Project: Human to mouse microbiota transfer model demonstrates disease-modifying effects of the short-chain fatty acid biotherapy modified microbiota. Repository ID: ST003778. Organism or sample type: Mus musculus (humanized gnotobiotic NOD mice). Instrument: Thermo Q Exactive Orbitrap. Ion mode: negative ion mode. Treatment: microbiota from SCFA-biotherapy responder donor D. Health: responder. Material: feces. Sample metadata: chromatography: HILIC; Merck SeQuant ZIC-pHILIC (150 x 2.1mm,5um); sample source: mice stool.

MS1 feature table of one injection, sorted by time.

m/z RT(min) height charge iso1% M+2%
286.9777 15.47 7.9e5 - - -
347.0030 15.47 6.9e5 - - -
122.0246 15.47 4.9e5 - - -
258.0382 15.48 2.3e6 - - -
166.0143 15.48 1.3e6 - - -
486.5917 15.48 5.8e5 - - -
319.0974 15.48 5.5e5 - - -
339.0624 15.48 5.3e5 - - -
347.1217 15.48 5.0e5 - - -
369.1291 15.48 3.6e5 - - -
244.0457 15.50 2.1e6 1 12 -
182.0457 15.50 1.6e6 - - -
124.0245 15.50 8.4e5 - - -
125.0064 15.50 8.0e5 - - -
94.9804 15.51 2.8e6 - - -
163.9997 15.51 1.1e6 - - -
223.9634 15.51 9.4e5 - - -
124.0167 15.51 8.6e5 - - -
466.1229 15.51 6.9e5 - - -
343.9943 15.51 6.6e5 - - -
401.1192 15.51 6.5e5 - - -
149.5380 15.51 5.4e5 - - -
287.0521 15.51 3.4e5 - - -
356.0989 15.53 7.5e5 - - -
357.0698 15.53 4.3e5 - - -
444.1327 15.53 3.5e5 - - -
419.1301 15.54 3.2e6 1 23 6
90.9712 15.54 1.2e6 - - -
337.0944 15.54 7.0e5 - - -
179.9736 15.54 5.8e5 - - -
149.0339 15.54 4.4e5 - - -
252.0543 15.56 1.1e6 - - -
206.9967 15.56 8.7e5 - - -
402.1025 15.56 7.2e5 - - -
208.0282 15.56 4.3e5 - - -
215.1035 15.56 3.7e5 - - -
159.0536 15.57 6.6e5 - - -
264.0513 15.57 4.6e5 - - -
117.0090 15.57 4.3e5 - - -
270.1206 15.59 1.2e6 - - -
272.0769 15.59 8.7e5 - - -
281.1254 15.59 8.2e5 - - -
557.1875 15.59 7.9e5 1 40 20
182.0127 15.60 3.2e6 1 5 6
303.1194 15.60 5.0e5 - - -
449.1194 15.60 3.9e5 - - -
225.0512 15.60 3.6e5 - - -
359.1100 15.60 3.5e5 - - -
336.0932 15.62 2.3e6 - - -
99.0086 15.62 7.4e5 - - -
270.0615 15.62 7.3e5 - - -
117.0124 15.62 4.8e5 - - -
334.1258 15.62 4.5e5 - - -
273.1452 15.63 1.3e6 1 14 -
432.1737 15.65 2.0e6 - - -
193.0351 15.65 8.5e5 - - -
471.0851 15.65 8.0e5 2 49 -
253.0564 15.65 6.0e5 - - -
171.0409 15.65 4.9e5 - - -
257.1254 15.66 1.4e6 - - -
148.0613 15.66 9.1e5 - - -
313.7212 15.66 4.4e5 - - -
139.0011 15.68 4.1e5 - - -
286.1052 15.68 3.8e5 - - -
301.1515 15.69 1.6e6 - - -
207.0157 15.69 1.1e6 - - -
443.1776 15.69 1.1e6 - - -
154.9751 15.69 7.7e5 - - -
329.1464 15.69 4.8e5 - - -
229.0825 15.69 4.3e5 - - -
172.5242 15.69 3.8e5 - - -
129.0192 15.71 3.1e6 - - -
317.1464 15.71 1.4e6 - - -
117.0036 15.71 6.0e5 - - -
168.9906 15.71 3.9e5 - - -
260.1249 15.72 2.4e6 1 14 -
167.0348 15.72 1.8e6 - - -
90.9712 15.72 1.3e6 - - -
295.0667 15.72 5.0e5 - - -
358.1615 15.74 1.4e6 - - -
251.0544 15.74 1.1e6 - - -
223.0456 15.74 8.9e5 - - -
210.0518 15.74 7.0e5 - - -
117.0279 15.74 7.0e5 - - -
495.1690 15.74 5.8e5 - - -
275.0664 15.74 5.3e5 - - -
406.1180 15.74 5.0e5 1 36 -
943.1772 15.74 4.2e5 - - -
284.0891 15.74 3.9e5 - - -
132.0664 15.75 3.1e6 1 5 -
162.0770 15.75 2.5e6 - - -
371.2181 15.75 5.7e5 - - -
473.1499 15.75 4.1e5 - - -
330.0947 15.77 9.3e5 - - -
322.1141 15.79 9.0e5 - - -
369.1659 15.79 3.9e5 - - -
405.1145 15.80 2.3e6 - - -
233.0776 15.80 1.2e6 - - -
343.0892 15.80 6.1e5 - - -
266.0883 15.80 5.3e5 - - -
